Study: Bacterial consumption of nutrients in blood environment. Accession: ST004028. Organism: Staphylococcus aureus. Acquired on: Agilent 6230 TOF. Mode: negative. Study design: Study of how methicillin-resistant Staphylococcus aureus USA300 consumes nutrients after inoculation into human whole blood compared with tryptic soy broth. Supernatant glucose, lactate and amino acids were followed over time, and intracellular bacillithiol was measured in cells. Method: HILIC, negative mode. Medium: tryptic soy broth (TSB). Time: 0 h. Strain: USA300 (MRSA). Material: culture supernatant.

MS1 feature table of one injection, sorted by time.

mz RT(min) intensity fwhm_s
491.164 2.83 5.7e4 9
370.043 2.83 5.0e4 11
513.194 2.83 2.8e4 14
437.143 2.83 2.5e4 9
495.093 2.83 1.7e4 13
492.173 2.83 1.5e4 8
537.147 2.83 1.3e4 10
582.280 2.83 1.2e4 17
524.166 2.83 1.1e4 18
597.997 2.83 1.1e4 12
548.177 2.83 1.0e4 8
282.083 2.83 1.0e4 12
417.075 2.83 9.4e3 13
553.136 2.83 9.1e3 9
168.981 2.83 7.3e3 25
324.080 2.83 6.5e3 17
294.067 2.84 5.3e4 13
407.163 2.84 2.7e4 9
231.930 2.84 2.3e4 100
318.061 2.84 2.2e4 14
338.075 2.84 1.8e4 12
319.086 2.84 1.5e4 12
568.264 2.84 1.3e4 13
362.111 2.84 1.1e4 13
356.018 2.84 9.6e3 11
506.160 2.84 8.8e3 12
617.249 2.84 8.5e3 13
539.167 2.84 8.3e3 8
225.005 2.84 7.5e3 6
79.957 2.84 7.5e3 42
320.068 2.84 7.4e3 9
761.131 2.84 7.3e3 7
385.135 2.86 4.8e4 21
293.048 2.86 3.1e4 9
983.993 2.86 1.8e4 96
554.181 2.86 1.7e4 25
326.135 2.86 1.1e4 12
636.240 2.86 1.0e4 16
180.978 2.86 1.0e4 45
500.024 2.86 9.4e3 13
565.197 2.86 7.9e3 13
509.142 2.86 7.8e3 11
717.957 2.86 7.7e3 10
815.933 2.86 6.7e3 10
421.181 2.88 3.8e4 9
308.092 2.88 2.1e4 16
522.113 2.88 1.0e4 9
175.983 2.88 9.5e3 19
515.138 2.88 9.2e3 8
240.991 2.88 8.6e3 34
314.052 2.88 8.2e3 20
87.007 2.88 6.8e3 53
182.031 2.88 6.7e3 10
313.049 2.88 6.6e3 18
695.974 2.88 6.5e3 9
456.136 2.89 1.0e4 7
297.080 2.89 9.6e3 18
386.119 2.89 9.1e3 9
448.153 2.89 7.1e3 8
312.061 2.91 1.4e4 8
669.247 2.91 7.1e3 6
570.159 2.91 6.7e3 7
138.858 2.91 6.5e3 23
487.168 2.93 3.2e4 9
395.123 2.93 2.2e4 20
709.243 2.93 1.9e4 15
521.107 2.93 1.2e4 9
328.185 2.93 1.1e4 27
1057.910 2.93 1.1e4 11
357.111 2.93 1.0e4 21
462.172 2.93 9.5e3 13
674.781 2.93 9.3e3 38
334.035 2.93 9.1e3 14
258.056 2.93 8.3e3 10
296.997 2.93 7.9e3 8
448.079 2.93 7.6e3 7
1005.128 2.93 6.9e3 14
738.288 2.93 6.5e3 7
611.265 2.94 4.3e4 15
602.199 2.94 3.3e4 10
765.211 2.94 3.1e4 14
142.927 2.94 3.0e4 86
246.064 2.94 2.9e4 13
423.130 2.94 2.5e4 13
787.193 2.94 1.9e4 16
371.039 2.94 1.6e4 14
295.061 2.94 1.4e4 16
885.169 2.94 1.3e4 14
456.845 2.94 1.3e4 44
248.056 2.94 1.1e4 7
471.112 2.94 1.1e4 38
576.804 2.94 9.5e3 31
143.977 2.94 9.4e3 48
427.163 2.94 8.6e3 10
503.150 2.94 7.8e3 12
496.142 2.94 6.7e3 9
445.104 2.94 6.4e3 11
507.124 2.96 3.3e4 12
279.049 2.96 3.1e4 9
393.145 2.96 3.1e4 5
